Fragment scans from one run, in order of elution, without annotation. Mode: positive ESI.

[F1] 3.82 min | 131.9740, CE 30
69.070 1
72.938 1
86.097 100
87.100 2

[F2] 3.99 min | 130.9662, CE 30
84.045 17
85.048 1
86.097 100

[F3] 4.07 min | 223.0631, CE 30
57.071 9
58.066 5
60.081 2
93.070 3
102.055 2
104.107 1
119.049 2
121.065 5
149.023 100
150.026 4
155.974 6
156.982 3
159.969 2
163.039 2
165.054 11
167.034 4
167.993 1
177.956 6
178.123 3
200.972 6
204.105 2
223.062 4

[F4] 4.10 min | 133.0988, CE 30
86.097 100
87.100 11

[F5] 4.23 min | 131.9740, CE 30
69.070 2
72.938 4
85.048 1
86.097 100
87.100 2
90.948 1
113.964 2
131.974 2

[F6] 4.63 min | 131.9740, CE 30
69.070 3
72.938 7
84.045 1
85.048 2
86.060 1
86.097 100
87.100 2
90.055 1
90.948 3
113.964 4
131.974 4

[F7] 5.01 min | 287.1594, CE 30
60.081 1
70.066 1
72.082 1
80.906 1
84.045 1
84.081 1
112.050 1
131.049 4
136.061 1
154.074 1
183.029 44
184.032 2
186.015 1
200.984 1
202.963 4
218.995 1
220.973 1
227.102 6
241.117 1
241.155 9
245.034 3
287.160 100

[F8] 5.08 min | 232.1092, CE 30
174.128 2
212.950 1
232.109 100

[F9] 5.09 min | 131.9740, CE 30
69.070 3
72.081 1
72.938 6
84.045 1
85.048 2
86.060 1
86.097 100
87.100 2
90.055 1
90.948 3
113.964 3
131.974 3

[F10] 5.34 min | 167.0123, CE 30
84.960 42
94.066 3
102.970 12
107.049 3
108.045 4
120.081 65
120.981 7
121.065 5
121.084 9
122.060 3
124.051 4
126.055 3
138.055 4
139.086 4
140.070 3
142.967 4
143.997 7
149.023 100
149.046 3
149.071 3
150.026 4
150.055 3

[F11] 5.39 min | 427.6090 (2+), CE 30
61.843 2
62.675 2
70.066 3
78.759 2
81.034 5
86.330 2
93.997 2
112.051 82
118.087 12
121.098 2
136.062 100
137.066 3
187.059 3
203.426 3
216.087 19
696.593 3

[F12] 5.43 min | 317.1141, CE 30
70.066 61
72.082 73
84.082 92
86.097 100
88.040 98
119.050 56
129.103 65
130.087 54
186.937 48
222.826 54
251.093 56
271.251 60

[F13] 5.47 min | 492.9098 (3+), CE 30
102.055 37
106.050 100
129.102 57
130.050 19
136.061 7
187.071 6
195.113 9
199.070 7
217.081 18
240.097 6
240.133 18
241.080 5
258.108 5
258.145 15
274.103 5
368.196 8
444.278 7
599.310 5
601.308 7
858.422 6
1163.643 5
1475.221 5

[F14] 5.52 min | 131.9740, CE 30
69.070 3
72.938 4
84.045 1
85.048 2
86.060 1
86.097 100
87.100 2
88.004 1
90.055 1
90.948 2
97.010 1
113.964 2
131.974 2

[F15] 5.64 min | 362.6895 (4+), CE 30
102.091 31
110.071 45
112.087 11
115.087 88
156.077 35
181.097 13
198.123 28
226.118 39
304.138 29
370.518 12
370.855 11
394.703 28
438.220 100
438.722 29
463.234 27
463.733 21
477.741 13
486.744 61
487.247 41
506.749 67
507.250 37
555.275 29

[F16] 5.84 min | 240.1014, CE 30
70.066 1
89.060 1
240.101 100

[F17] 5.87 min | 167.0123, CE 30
103.054 2
107.049 2
120.081 100
121.084 14
131.049 4
149.023 1
149.059 2

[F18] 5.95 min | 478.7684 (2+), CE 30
70.066 81
84.045 7
84.081 20
85.355 5
92.672 8
98.060 6
126.055 29
127.087 100
129.102 10
155.081 87
167.118 8
195.112 18
204.629 6
250.620 6
252.133 6
304.679 19
380.130 9
608.352 21
705.396 31
706.408 6
779.301 8
802.453 22

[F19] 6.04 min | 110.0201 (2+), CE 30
55.055 3
67.055 1
68.050 3
69.070 9
72.938 2
77.999 4
82.066 4
83.050 1
86.007 3
86.506 2
87.004 100
87.506 5
88.004 4
89.507 2
90.948 1
94.012 5
96.010 25
97.010 5
98.512 17
113.964 20
131.974 22
154.990 3

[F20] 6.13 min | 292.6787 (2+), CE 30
55.345 4
65.193 4
70.066 26
72.081 100
81.070 5
81.922 5
84.081 5
86.097 5
92.676 6
97.101 5
129.102 10
214.634 9
254.165 5
261.199 5
275.201 20
428.262 10
485.282 27

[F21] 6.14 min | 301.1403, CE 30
70.066 17
72.081 8
84.081 9
86.097 9
94.894 5
102.092 7
116.071 6
129.102 6
202.106 7
245.077 11
255.133 5
301.140 100

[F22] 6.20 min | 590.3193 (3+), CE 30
129.102 100
130.050 7
147.075 8
183.149 23
187.108 5
187.144 4
226.119 7
240.097 7
240.134 19
243.145 5
258.111 4
275.171 18
313.186 6
325.186 4
332.107 4
436.252 4
453.278 5
525.273 5
658.845 8
755.847 5
1183.324 6
1189.648 5

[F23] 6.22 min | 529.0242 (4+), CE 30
183.149 71
187.071 20
195.113 20
199.071 38
208.108 19
209.092 55
212.102 37
217.082 61
226.118 100
240.098 31
243.145 58
313.186 41
323.171 39
325.188 19
424.220 34
436.255 40
442.231 19
453.281 58
514.263 19
543.277 46
656.360 46
785.402 44

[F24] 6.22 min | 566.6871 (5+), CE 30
199.071 23
217.082 28
240.133 32
258.109 24
313.187 35
442.230 21
471.732 35
480.243 80
480.743 28
514.264 21
520.265 23
528.771 28
543.274 25
571.309 33
585.313 27
625.296 22
656.363 24
717.339 27
785.407 25
845.433 100
846.439 27
2010.204 21

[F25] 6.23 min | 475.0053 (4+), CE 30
181.133 27
195.113 23
205.097 26
208.108 31
209.092 29
212.103 33
216.134 26
222.123 26
226.118 100
240.134 79
243.145 99
257.124 26
313.186 31
323.170 95
325.184 24
340.198 81
368.193 23
424.219 25
453.282 72
543.282 23
628.361 31
656.358 59

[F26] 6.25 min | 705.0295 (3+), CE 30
183.149 99
184.108 48
187.071 57
198.124 40
208.108 56
209.092 95
211.144 46
217.082 42
226.118 93
243.145 100
308.160 41
313.187 64
325.186 44
436.256 41
442.231 49
543.276 41
619.305 37
625.294 38
656.358 45
785.407 38
830.904 37
831.408 54

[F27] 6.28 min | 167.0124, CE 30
84.960 25
102.970 7
103.055 2
107.049 2
107.086 2
108.044 2
120.081 100
120.981 4
121.084 15
122.060 2
124.050 3
125.071 2
125.964 2
126.055 2
131.049 4
139.086 2
142.967 3
143.975 2
143.996 3
144.967 2
149.023 34
149.060 2

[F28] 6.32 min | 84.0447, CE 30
53.003 1
55.055 2
56.050 21
57.034 1
84.045 100

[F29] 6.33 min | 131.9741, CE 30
69.070 3
72.938 2
84.045 1
85.048 2
86.061 1
86.097 100
87.100 2
88.005 2
90.055 1
90.948 1
97.010 3
98.008 1
113.964 1
131.974 1

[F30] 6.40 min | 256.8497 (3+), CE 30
57.071 35
85.065 24
112.051 100
114.565 12
123.117 76
140.068 36
143.094 100
151.087 53
168.113 29
182.096 24
184.133 34
190.125 25
193.138 37
202.107 51
210.092 11
210.123 23
223.488 12
228.102 32
233.922 12
245.149 33
302.196 50
345.238 26

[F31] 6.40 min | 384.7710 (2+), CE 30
70.066 10
72.081 6
84.081 8
85.065 10
123.117 12
184.134 26
192.066 10
202.106 9
234.177 30
234.679 9
235.273 6
252.073 6
264.670 11
284.683 54
285.182 8
334.727 100
335.228 35
342.186 6
356.743 6
384.770 50
492.939 6
493.910 6

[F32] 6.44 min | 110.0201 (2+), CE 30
55.055 3
66.491 2
67.055 2
68.050 3
69.070 8
72.937 2
77.999 4
82.066 4
83.061 1
86.007 3
87.004 100
87.506 6
88.005 2
94.012 5
95.012 1
96.010 33
96.511 2
97.010 5
98.512 17
113.964 20
131.974 22
154.990 2

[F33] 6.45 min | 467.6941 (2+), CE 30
70.066 18
84.045 34
84.081 30
86.097 5
88.040 9
92.675 4
102.055 37
104.053 40
129.102 40
130.050 51
148.060 100
213.086 22
219.097 12
226.118 10
244.129 5
261.126 3
344.126 17
373.172 3
411.187 4
415.162 4
585.249 19
586.253 3

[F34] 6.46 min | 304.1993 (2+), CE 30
70.029 10
70.066 100
86.097 56
98.060 9
126.055 11
127.050 15
132.102 45
143.118 19
145.061 21
172.072 10
173.055 22
189.123 13
203.150 15
214.070 3
240.134 25
241.137 3
253.880 4
255.673 12
256.175 3
413.286 24
414.289 4
510.339 12

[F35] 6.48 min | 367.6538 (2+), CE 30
60.045 63
70.066 54
84.081 15
102.055 67
104.053 24
129.102 46
130.050 28
144.080 25
150.058 15
156.081 16
188.070 93
202.086 13
213.087 23
218.065 20
226.118 17
229.097 100
230.100 13
258.112 24
276.124 26
332.112 76
349.139 33
362.137 25

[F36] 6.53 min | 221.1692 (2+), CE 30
58.066 48
62.061 30
81.070 14
90.055 3
102.092 100
103.095 5
104.107 26
123.117 66
124.120 5
128.106 3
140.143 9
144.065 3
162.076 11
163.075 9
178.122 4
203.102 47
221.169 62
258.169 87
259.173 11
302.196 19
303.198 4
380.279 16

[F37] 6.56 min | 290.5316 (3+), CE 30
70.066 8
72.081 66
74.061 4
84.081 16
86.097 100
87.100 5
122.027 7
122.925 4
127.039 6
129.102 39
140.107 19
143.118 45
185.165 15
199.180 25
213.159 5
226.155 26
245.149 8
248.161 22
257.196 4
446.353 4
473.307 19
680.134 4

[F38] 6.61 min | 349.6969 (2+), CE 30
70.066 100
71.069 2
72.081 3
86.097 8
130.065 3
132.589 2
156.081 2
167.117 3
181.115 29
181.616 3
188.071 7
195.113 16
213.123 9
218.065 2
229.097 8
258.109 2
292.165 13
332.111 3
335.010 2
361.225 3
389.218 23
390.223 3

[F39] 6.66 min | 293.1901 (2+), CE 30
57.071 19
70.066 5
81.070 10
85.065 19
123.117 40
140.143 6
143.094 68
143.595 13
145.050 23
149.023 5
162.076 13
193.138 54
193.641 5
202.107 100
203.110 7
243.146 58
243.647 18
245.149 16
275.201 6
293.188 6
302.196 11
445.253 16

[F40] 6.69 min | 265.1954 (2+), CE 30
62.061 25
81.071 12
84.081 5
86.097 15
87.044 8
102.092 100
106.087 6
122.071 16
123.117 67
124.120 6
144.102 17
146.117 64
202.107 8
205.085 8
214.144 17
214.644 5
265.196 42
302.195 22
346.222 56
347.224 6
424.303 5
468.331 6

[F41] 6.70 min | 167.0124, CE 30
84.960 34
102.970 9
107.086 2
120.081 100
120.981 5
121.065 2
121.084 15
122.060 2
124.051 2
125.071 3
125.964 3
126.055 2
127.039 2
131.049 4
139.087 3
140.070 2
142.967 4
143.976 2
143.997 4
144.966 3
149.023 42
149.060 3

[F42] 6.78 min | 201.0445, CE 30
118.065 2
119.073 1
154.042 100
155.045 15
156.039 38

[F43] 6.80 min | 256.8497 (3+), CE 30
62.061 14
81.070 16
84.081 3
85.065 4
102.092 100
103.095 5
123.117 56
124.120 5
128.107 4
145.049 3
164.609 11
184.169 4
193.138 55
193.640 12
202.107 24
206.147 4
284.185 4
302.196 33
303.199 5
324.218 6
345.238 16
346.243 3

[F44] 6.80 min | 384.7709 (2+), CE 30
62.061 7
81.070 6
84.081 3
102.092 100
103.095 4
123.117 17
124.120 1
128.107 4
184.169 3
193.138 2
202.107 9
234.177 4
234.679 1
284.185 6
302.195 2
384.771 8
386.273 1
402.211 3
467.347 2
485.358 1
585.374 17
586.378 6

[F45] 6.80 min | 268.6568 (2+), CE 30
69.071 9
84.081 9
86.097 100
87.100 5
120.081 4
129.102 59
130.106 3
136.062 70
137.065 2
139.087 2
147.112 1
166.085 1
195.112 1
211.111 4
222.122 6
223.106 1
227.080 1
227.142 1
240.134 26
241.136 3
294.180 2
405.211 4

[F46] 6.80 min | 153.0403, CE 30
91.054 8
110.035 2
118.065 100
119.073 82
153.040 9

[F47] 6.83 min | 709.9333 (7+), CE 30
344.126 60
355.161 73
424.220 59
442.230 68
514.261 56
544.208 67
585.249 100
619.310 52
625.290 51
656.362 69
716.286 70
773.893 62
778.379 46
785.402 60
787.314 51
822.397 50
830.905 57
831.400 87
907.466 51
907.795 58
916.370 74
1042.500 57

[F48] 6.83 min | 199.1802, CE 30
118.065 1
128.950 3
154.042 100

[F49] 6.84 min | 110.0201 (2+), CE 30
55.055 3
67.055 2
68.050 2
69.070 9
72.938 2
77.999 3
82.065 4
86.007 3
86.506 2
87.004 100
87.506 6
88.004 3
90.948 2
94.012 5
96.010 36
96.511 2
97.010 6
98.512 20
99.014 2
113.964 21
131.974 25
154.990 3

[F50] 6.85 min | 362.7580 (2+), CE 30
58.066 21
62.061 11
70.066 10
72.082 3
81.070 11
84.081 10
102.092 100
103.095 2
123.117 31
128.108 6
140.143 15
193.139 3
202.107 36
212.165 6
234.177 6
258.170 2
284.186 3
341.242 16
362.756 12
541.347 20
542.353 7
585.374 3

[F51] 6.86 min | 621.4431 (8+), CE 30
344.127 38
355.162 27
415.165 22
424.219 25
442.231 38
543.276 32
544.205 22
585.252 85
585.375 100
586.380 21
601.296 21
625.295 22
656.360 26
716.288 39
785.401 30
786.413 22
787.328 22
895.482 24
901.459 20
907.472 21
916.374 28
958.529 20

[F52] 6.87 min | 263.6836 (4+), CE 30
81.070 43
84.082 13
85.065 23
86.097 40
102.092 72
123.117 98
132.102 20
133.106 12
143.094 57
145.049 20
162.076 17
184.134 16
193.138 79
193.640 20
202.107 100
203.111 10
223.488 15
245.149 16
284.186 12
293.191 11
302.196 48
345.238 17

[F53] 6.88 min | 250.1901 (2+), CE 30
62.061 27
72.045 12
76.076 14
81.070 13
93.086 5
98.060 5
102.092 100
116.107 83
123.117 64
137.046 22
158.081 13
186.076 11
190.070 5
191.070 6
226.954 5
231.097 45
232.079 23
232.101 17
250.190 48
302.196 35
316.211 50
438.322 7

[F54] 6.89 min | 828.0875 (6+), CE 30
344.127 39
355.161 44
543.275 35
544.207 51
585.242 40
619.302 54
656.362 42
748.346 38
773.894 33
774.143 50
774.393 34
778.385 35
785.405 39
830.905 100
831.400 92
901.466 40
901.794 33
916.366 56
936.477 39
1005.445 48
1042.512 33
1239.637 38

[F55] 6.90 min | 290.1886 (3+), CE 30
81.070 22
85.065 10
92.674 21
122.925 20
123.117 58
143.094 60
143.596 7
145.049 9
158.117 23
159.121 8
162.076 6
184.133 32
193.139 7
198.169 6
202.107 100
203.110 11
243.118 20
243.146 43
245.148 11
302.196 12
402.211 7
588.830 6

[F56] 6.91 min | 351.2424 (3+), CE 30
74.097 33
81.070 11
84.081 12
86.097 8
92.674 33
102.091 100
123.117 72
143.094 22
184.134 9
184.169 29
193.138 81
193.640 24
202.107 58
245.149 8
284.186 28
284.682 14
285.184 12
302.195 37
324.215 8
334.725 25
345.237 7
979.301 7

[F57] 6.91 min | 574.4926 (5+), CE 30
197.129 11
201.087 19
209.092 17
213.087 39
215.139 34
226.118 43
240.134 25
241.082 15
243.134 11
244.129 20
258.108 12
259.092 17
344.126 22
355.160 11
360.139 11
585.251 100
586.253 29
587.251 14
716.289 27
847.478 11
959.519 10
976.535 10

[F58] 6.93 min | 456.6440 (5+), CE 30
173.092 28
184.108 29
185.092 31
201.087 35
209.092 63
213.087 90
215.139 41
226.118 100
240.134 56
242.186 31
244.129 40
275.207 38
344.125 41
585.251 40
603.418 45
616.871 31
719.405 30
731.508 30
846.540 31
847.511 34
848.486 36
993.607 42

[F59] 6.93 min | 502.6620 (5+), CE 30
173.092 26
185.092 24
201.087 36
209.092 34
213.087 70
215.139 58
226.118 78
240.134 47
244.129 37
249.108 39
344.126 33
377.202 47
505.298 36
585.251 100
586.254 34
612.353 23
612.851 26
618.385 23
676.403 26
716.292 23
740.920 23
833.518 23

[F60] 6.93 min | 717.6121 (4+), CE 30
209.092 19
213.087 73
226.118 100
230.113 19
240.134 39
244.129 44
258.108 33
259.091 27
344.127 32
355.161 18
391.199 17
415.163 20
544.204 40
585.250 43
735.350 19
787.326 29
829.482 17
863.451 23
916.367 24
917.377 19
976.546 27
1191.645 16

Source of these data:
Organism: Mus musculus
Instrument: Thermo Q Exactive Orbitrap
Study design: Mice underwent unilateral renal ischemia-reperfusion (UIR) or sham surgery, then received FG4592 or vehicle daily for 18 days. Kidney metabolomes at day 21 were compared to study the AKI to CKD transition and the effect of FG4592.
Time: day 21 after surgery
Method: positive mode
Strain: C57BL/6
Treatment: unilateral ischemia-reperfusion (UIR)
Material: kidney
Title: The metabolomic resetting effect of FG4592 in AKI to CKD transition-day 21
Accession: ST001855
